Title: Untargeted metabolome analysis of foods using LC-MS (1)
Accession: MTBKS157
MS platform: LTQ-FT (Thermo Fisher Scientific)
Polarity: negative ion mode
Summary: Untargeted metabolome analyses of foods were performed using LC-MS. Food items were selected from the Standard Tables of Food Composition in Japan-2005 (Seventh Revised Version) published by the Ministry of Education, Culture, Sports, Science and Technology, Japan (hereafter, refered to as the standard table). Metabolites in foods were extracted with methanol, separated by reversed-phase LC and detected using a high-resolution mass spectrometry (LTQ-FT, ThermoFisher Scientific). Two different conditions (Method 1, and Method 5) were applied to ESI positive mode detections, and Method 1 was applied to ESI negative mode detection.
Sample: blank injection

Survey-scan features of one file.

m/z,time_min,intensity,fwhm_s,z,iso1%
690.527,84.89,9.6e2,34,-,-
354.219,84.89,6.1e2,22,-,-
408.268,84.89,5.9e2,62,-,-
277.145,84.94,2.1e3,25,-,-
341.252,84.94,1.4e3,100,-,-
876.387,84.94,1.0e3,87,-,-
558.586,84.94,7.8e2,22,-,-
747.873,84.94,7.3e2,82,-,-
826.431,84.94,6.8e2,25,-,-
831.420,84.94,6.6e2,28,-,-
347.244,84.94,5.6e2,31,-,-
421.226,84.94,5.6e2,45,-,-
786.445,84.99,2.0e3,20,-,-
785.450,84.99,1.9e3,14,-,-
854.488,84.99,1.5e3,14,-,-
789.207,84.99,1.0e3,37,-,-
500.122,84.99,8.6e2,31,-,-
375.257,85.03,1.9e3,106,-,-
787.447,85.03,1.7e3,42,-,-
620.181,85.03,1.5e3,22,-,-
257.212,85.03,8.3e2,45,-,-
840.410,85.03,7.2e2,34,-,-
309.207,85.03,6.7e2,34,-,-
752.565,85.03,6.3e2,23,-,-
613.833,85.08,1.4e3,37,-,-
1348.941,85.08,1.4e3,34,-,-
460.377,85.08,6.0e2,23,-,-
359.262,85.13,1.8e3,20,-,-
411.234,85.13,1.8e3,53,-,-
424.961,85.13,1.3e3,67,-,-
340.239,85.13,8.4e2,25,-,-
251.071,85.17,1.5e3,114,-,-
613.807,85.17,1.4e3,31,-,-
255.197,85.17,1.1e3,53,-,-
789.175,85.17,8.9e2,31,-,-
325.220,85.22,1.4e3,73,-,-
315.254,85.22,6.7e2,73,-,-
325.184,85.22,5.0e2,20,-,-
197.191,85.22,4.7e2,20,-,-
475.213,85.27,1.2e3,28,-,-
340.239,85.27,1.0e3,33,-,-
403.216,85.27,4.6e2,47,-,-
502.234,85.32,6.6e2,34,-,-
461.234,85.36,9.6e2,109,-,-
241.181,85.36,6.8e2,67,-,-
343.267,85.41,1.2e3,273,-,-
520.090,85.41,9.8e2,70,-,-
862.407,85.41,8.8e2,45,-,-
878.384,85.41,8.2e2,73,-,-
341.216,85.41,7.2e2,42,-,-
609.538,85.41,6.9e2,31,-,-
598.107,85.46,8.8e2,59,-,-
421.244,85.46,6.4e2,73,-,-
405.268,85.46,5.5e2,33,-,-
492.127,85.50,1.5e3,31,-,-
844.459,85.50,1.4e3,31,-,-
273.207,85.50,5.3e2,42,-,-
830.418,85.55,1.4e3,36,-,-
832.414,85.55,1.3e3,28,1,53
794.440,85.55,1.2e3,22,-,-
490.130,85.55,1.2e3,22,-,-
514.164,85.55,1.2e3,89,-,-
516.729,85.55,1.1e3,53,-,-
560.170,85.55,1.0e3,59,1,34
560.133,85.55,6.8e2,31,-,-
454.153,85.55,6.3e2,19,-,-
537.579,85.55,5.9e2,28,-,-
257.212,85.55,5.4e2,16,-,-
394.594,85.60,9.7e2,16,-,-
789.178,85.60,9.5e2,28,-,-
253.254,85.60,7.6e2,42,-,-
1343.904,85.64,1.8e3,33,-,-
613.809,85.64,1.6e3,19,-,-
690.532,85.64,1.5e3,16,-,-
325.220,85.64,1.1e3,39,-,-
448.542,85.64,9.4e2,230,-,-
570.162,85.64,9.3e2,22,-,-
747.871,85.64,8.7e2,30,-,-
520.969,85.64,8.2e2,42,-,-
805.472,85.64,8.2e2,19,-,-
450.789,85.64,7.7e2,101,-,-
920.723,85.64,7.5e2,25,-,-
519.965,85.64,7.5e2,81,-,-
552.431,85.69,1.1e3,25,-,-
424.953,85.73,6.9e2,16,-,-
562.662,85.73,6.6e2,19,-,-
1348.941,85.78,1.7e3,28,-,-
297.243,85.78,1.0e3,75,-,-
638.065,85.78,9.1e2,22,-,-
864.403,85.78,8.6e2,39,-,-
311.169,85.82,7.9e2,14,-,-
460.374,85.82,7.9e2,45,-,-
816.437,85.82,7.8e2,33,-,-
840.409,85.82,4.8e2,11,-,-
690.549,85.87,1.5e3,22,-,-
255.197,85.87,1.3e3,50,-,-
534.127,85.87,6.0e2,28,-,-
613.830,85.92,1.4e3,59,-,-
394.603,85.92,8.4e2,64,-,-
225.186,85.92,6.7e2,47,-,-
359.262,85.96,1.5e3,50,-,-
271.228,85.96,1.4e3,59,-,-
552.448,85.96,1.1e3,28,-,-
413.231,85.96,4.7e2,39,-,-
854.489,86.01,1.9e3,64,1,47
794.477,86.01,1.8e3,25,-,-
517.596,86.01,1.1e3,14,-,-
285.029,86.01,6.8e2,34,-,-
602.134,86.01,6.0e2,14,-,-
494.123,86.01,6.0e2,22,-,-
223.206,86.01,6.0e2,22,-,-
524.193,86.06,9.8e2,42,-,-
552.432,86.06,9.4e2,14,-,-
285.207,86.06,8.9e2,45,-,-
460.364,86.06,6.8e2,14,-,-
243.197,86.10,1.6e3,56,-,-
443.242,86.10,7.4e2,39,-,-
435.224,86.10,5.4e2,28,-,-
575.070,86.15,1.8e3,20,-,-
267.233,86.15,9.8e2,39,-,-
358.250,86.15,9.7e2,64,-,-
327.218,86.15,9.1e2,42,-,-
1365.978,86.15,7.1e2,22,-,-
521.083,86.20,9.1e2,22,-,-
314.242,86.20,8.9e2,50,-,-
450.790,86.20,8.0e2,45,-,-
394.614,86.20,6.7e2,22,-,-
831.420,86.20,6.1e2,31,-,-
357.210,86.20,5.4e2,11,-,-
453.271,86.24,2.0e3,106,-,-
602.088,86.24,1.3e3,11,-,-
343.231,86.24,1.1e3,25,-,-
373.045,86.24,7.9e2,14,-,-
299.026,86.24,7.8e2,11,-,-
341.216,86.24,7.0e2,76,-,-
421.263,86.29,2.1e3,45,-,-
403.216,86.29,7.2e2,22,-,-
397.255,86.29,6.9e2,59,-,-
690.564,86.34,2.1e3,22,-,-
613.837,86.34,1.6e3,25,-,-
552.454,86.34,1.3e3,17,-,-
424.964,86.34,1.3e3,17,-,-
527.075,86.34,9.3e2,42,-,-
502.233,86.34,8.8e2,42,-,-
460.381,86.34,7.2e2,25,-,-
517.596,86.34,6.4e2,14,-,-
354.218,86.38,6.2e2,56,-,-
403.252,86.43,1.3e3,92,-,-
407.283,86.43,8.8e2,39,-,-
299.259,86.48,2.1e3,173,-,-
358.250,86.48,1.1e3,23,-,-
1065.995,86.48,7.9e2,34,-,-
267.233,86.48,5.1e2,17,-,-
345.228,86.53,5.6e2,87,-,-
394.594,86.57,8.7e2,23,-,-
311.169,86.57,6.9e2,59,-,-
613.811,86.62,1.6e3,25,-,-
830.417,86.62,1.6e3,11,-,-
534.128,86.62,6.6e2,25,-,-
241.180,86.66,9.0e2,53,-,-
389.236,86.71,1.5e3,50,-,-
241.181,86.71,9.4e2,36,-,-
325.220,86.71,8.3e2,36,-,-
457.203,86.71,7.1e2,53,-,-
331.249,86.76,1.9e3,81,-,-
251.072,86.76,1.4e3,50,-,-
255.196,86.76,1.1e3,53,-,-
343.231,86.76,7.5e2,22,-,-
329.233,86.76,6.4e2,34,-,-
183.175,86.76,6.0e2,39,-,-
394.605,86.81,8.1e2,20,-,-
878.384,86.81,5.6e2,42,-,-
854.452,86.85,8.3e2,50,-,-
920.713,86.85,7.4e2,25,-,-
551.142,86.85,7.3e2,25,-,-
752.567,86.85,6.8e2,17,-,-
475.214,86.90,1.4e3,58,-,-
295.228,86.90,7.1e2,89,-,-
445.220,86.95,1.1e3,28,-,-
1109.982,86.95,1.0e3,48,-,-
1381.052,86.95,9.6e2,25,-,-
816.438,86.99,8.1e2,56,-,-
613.802,87.04,1.8e3,41,-,-
552.421,87.04,1.5e3,20,-,-
519.965,87.04,9.8e2,25,-,-
460.354,87.04,7.1e2,36,-,-
532.130,87.08,8.7e2,39,-,-
358.250,87.13,9.6e2,36,-,-
407.283,87.13,7.7e2,69,-,-
620.144,87.13,4.8e2,44,-,-
613.793,87.18,1.4e3,19,-,-
798.426,87.18,1.1e3,38,-,-
449.382,87.18,9.7e2,14,-,-
1348.941,87.22,1.9e3,49,-,-
1354.020,87.22,1.7e3,55,-,-
424.939,87.22,9.6e2,22,-,-
460.346,87.22,9.3e2,16,-,-
876.386,87.22,9.1e2,44,-,-
527.076,87.22,8.2e2,25,-,-
552.437,87.27,1.3e3,75,-,-
564.280,87.27,1.2e3,72,-,-
449.944,87.27,1.1e3,243,-,-
451.073,87.27,1.0e3,94,-,-
514.164,87.27,9.8e2,46,-,-
520.969,87.27,8.0e2,39,-,-
327.734,87.27,6.3e2,19,-,-
846.457,87.27,6.3e2,16,-,-
500.122,87.27,5.5e2,24,-,-
690.545,87.31,1.8e3,27,-,-
570.198,87.31,1.8e3,44,-,-
789.191,87.31,1.2e3,47,-,-
394.601,87.31,1.1e3,35,-,-
520.091,87.31,9.7e2,66,-,-
602.171,87.31,7.9e2,49,-,-
285.029,87.31,7.5e2,58,-,-
800.423,87.31,7.1e2,27,-,-
812.406,87.31,6.8e2,33,-,-
620.181,87.36,2.0e3,33,-,-
690.525,87.36,1.8e3,19,-,-
492.127,87.36,1.8e3,30,-,-
518.093,87.36,1.7e3,144,-,-
490.130,87.36,1.7e3,33,-,-
844.459,87.36,1.6e3,33,-,-
795.480,87.36,1.6e3,19,-,-
855.491,87.36,1.4e3,49,-,-
796.473,87.36,1.4e3,16,-,-
611.609,87.36,1.4e3,86,-,-
560.169,87.36,1.3e3,27,-,-
794.440,87.36,1.3e3,41,-,-
552.422,87.36,1.2e3,13,-,-
963.545,87.36,1.1e3,78,-,-
394.586,87.36,1.0e3,33,-,-
403.252,87.36,1.0e3,22,-,-
854.452,87.36,7.0e2,46,-,-
524.193,87.40,1.1e3,41,-,-
804.468,87.45,9.1e2,55,-,-
454.153,87.45,5.7e2,25,-,-
1078.769,87.49,1.9e3,33,-,-
789.177,87.49,1.7e3,35,-,-
251.071,87.49,1.6e3,77,-,-
805.508,87.49,1.5e3,24,-,-
845.463,87.49,1.4e3,38,-,-
1080.764,87.49,1.1e3,19,-,-
424.946,87.49,1.0e3,41,-,-
394.593,87.49,1.0e3,22,-,-
920.709,87.49,7.7e2,16,-,-
690.536,87.54,1.9e3,27,-,-
613.812,87.54,1.9e3,22,-,-
552.430,87.54,1.3e3,27,-,-
448.541,87.54,1.0e3,36,-,-
408.268,87.54,6.9e2,33,-,-
327.217,87.54,5.9e2,19,-,-
424.949,87.58,1.3e3,27,-,-
425.240,87.63,1.0e3,47,-,-
394.612,87.63,9.8e2,22,-,-
804.431,87.63,4.8e2,52,-,-
244.200,87.67,6.4e2,31,-,-
241.181,87.67,5.9e2,39,-,-
358.250,87.72,9.1e2,25,-,-
403.216,87.72,5.5e2,20,-,-
327.254,87.77,1.6e3,22,-,-
519.966,87.77,9.0e2,25,-,-
638.069,87.77,8.4e2,17,-,-
339.200,87.77,7.0e2,36,-,-
1104.872,87.77,6.8e2,31,-,-
424.962,87.81,1.3e3,17,-,-
354.219,87.81,6.9e2,47,-,-
197.191,87.81,5.0e2,55,-,-
271.228,87.86,1.9e3,66,-,-
475.213,87.86,1.0e3,36,-,-
619.461,87.86,8.4e2,33,-,-
340.240,87.86,7.4e2,66,-,-
325.184,87.86,7.3e2,55,-,-
425.213,87.86,4.7e2,27,-,-
429.244,87.90,1.3e3,39,-,-
357.210,87.90,5.6e2,22,-,-
347.244,87.90,5.4e2,47,-,-
311.169,87.95,8.8e2,52,-,-
457.203,87.95,8.2e2,28,-,-
421.245,87.95,5.2e2,14,-,-
443.224,88.00,2.0e3,25,-,-
442.973,88.00,1.2e3,36,-,-
461.234,88.00,1.1e3,39,-,-
358.250,88.00,1.1e3,74,-,-
394.600,88.00,7.3e2,17,-,-
251.238,88.00,7.1e2,42,-,-
327.218,88.00,7.1e2,44,-,-
359.262,88.05,1.9e3,71,1,25
255.197,88.05,1.6e3,30,-,-
467.232,88.05,1.6e3,11,-,-
421.263,88.05,1.4e3,131,-,-
397.255,88.05,7.1e2,36,-,-
431.241,88.05,6.6e2,17,-,-
526.976,88.09,1.4e3,22,-,-
295.228,88.09,9.1e2,69,-,-
408.269,88.09,6.2e2,17,-,-
355.231,88.09,6.1e2,17,-,-
269.212,88.14,7.6e2,14,-,-
375.257,88.14,7.6e2,27,-,-
439.219,88.14,7.3e2,17,-,-
520.969,88.14,6.7e2,11,-,-
315.254,88.19,9.4e2,28,-,-
341.216,88.19,6.6e2,50,-,-
211.207,88.19,5.6e2,28,-,-
1110.068,88.23,1.1e3,36,-,-
536.098,88.23,1.0e3,17,-,-
520.341,88.28,1.2e3,80,-,-
424.963,88.28,1.2e3,22,-,-
394.610,88.28,1.0e3,33,-,-
878.382,88.28,7.5e2,22,-,-
837.220,88.28,7.4e2,30,-,-
598.108,88.28,5.5e2,47,-,-
840.411,88.28,5.1e2,19,-,-
1348.942,88.32,1.8e3,19,-,-
816.436,88.32,1.1e3,24,-,-
394.616,88.32,1.0e3,19,-,-
448.542,88.32,8.9e2,16,-,-
690.559,88.37,1.9e3,66,-,-
613.833,88.37,1.7e3,38,-,-
552.451,88.37,1.5e3,33,-,-
832.414,88.37,1.2e3,137,-,-
789.210,88.37,1.1e3,33,-,-
876.387,88.37,1.1e3,33,-,-
1381.079,88.37,1.0e3,58,-,-
800.423,88.37,9.2e2,27,-,-
494.123,88.37,7.0e2,38,-,-
197.191,88.37,6.4e2,77,-,-
300.262,88.37,5.8e2,31,-,-
480.174,88.41,1.4e3,74,-,-
520.090,88.41,1.3e3,60,-,-
621.149,88.41,1.1e3,16,-,-
451.072,88.41,1.1e3,91,-,-
519.965,88.41,1.1e3,16,-,-
449.382,88.41,1.0e3,49,-,-
460.376,88.41,7.7e2,36,-,-
559.454,88.46,2.2e3,336,-,-
845.462,88.46,1.2e3,57,-,-
638.066,88.46,9.8e2,24,-,-
560.133,88.46,4.9e2,35,-,-
524.193,88.50,1.5e3,38,-,-
514.164,88.50,1.5e3,43,-,-
450.226,88.50,1.2e3,71,-,-
670.716,88.50,1.1e3,221,-,-
560.180,88.50,9.0e2,38,-,-
454.153,88.50,8.6e2,57,-,-
450.790,88.50,8.0e2,69,-,-
1065.995,88.50,6.4e2,39,-,-
602.170,88.55,1.3e3,43,-,-
163.865,88.55,5.3e2,22,-,-
1080.764,88.59,1.2e3,16,-,-
963.545,88.59,9.8e2,94,-,-
831.421,88.64,1.0e3,27,-,-
448.542,88.64,8.6e2,33,-,-
424.945,88.64,6.2e2,19,-,-
492.127,88.68,2.2e3,60,-,-
844.459,88.68,2.1e3,57,-,-
490.130,88.68,1.8e3,38,-,-
798.428,88.68,1.3e3,60,-,-
804.469,88.68,8.9e2,88,-,-
812.407,88.68,8.4e2,57,-,-
456.150,88.68,7.4e2,43,-,-
1365.979,88.68,6.5e2,24,-,-
1354.018,88.73,2.2e3,49,-,-
690.542,88.73,1.8e3,55,-,-
1381.049,88.73,1.3e3,41,-,-
854.451,88.73,7.3e2,77,-,-
844.398,88.73,7.3e2,80,-,-
267.233,88.73,7.1e2,104,-,-
613.816,88.77,2.1e3,55,-,-
570.162,88.77,1.0e3,43,-,-
325.185,88.77,6.2e2,16,-,-
1348.941,88.82,1.4e3,27,-,-
408.268,88.82,1.1e3,44,-,-
375.257,88.82,9.5e2,84,-,-
816.438,88.86,1.2e3,14,-,-
257.212,88.86,1.2e3,115,-,-
846.456,88.86,1.1e3,32,-,-
620.181,88.91,2.1e3,60,-,-
830.417,88.91,2.1e3,60,-,-
560.169,88.91,1.7e3,60,-,-
516.730,88.91,7.8e2,65,-,-
598.107,88.91,7.7e2,16,-,-
804.432,88.91,6.0e2,32,-,-
795.440,88.91,5.9e2,27,-,-
552.432,88.96,1.6e3,30,-,-
394.599,88.96,1.6e3,41,-,-
424.953,88.96,1.5e3,60,-,-
789.181,88.96,1.2e3,33,-,-
596.110,88.96,1.1e3,165,-,-
920.712,88.96,1.1e3,30,-,-
517.597,88.96,7.7e2,25,-,-
532.130,89.00,1.1e3,72,-,-
846.411,89.00,7.7e2,54,-,-
532.112,89.00,5.3e2,30,-,-
439.219,89.05,1.0e3,72,-,-
285.243,89.05,5.6e2,22,-,-
638.074,89.09,5.4e2,22,-,-
780.460,89.14,6.7e2,19,-,-
358.250,89.14,6.0e2,20,-,-
273.207,89.14,4.7e2,36,-,-
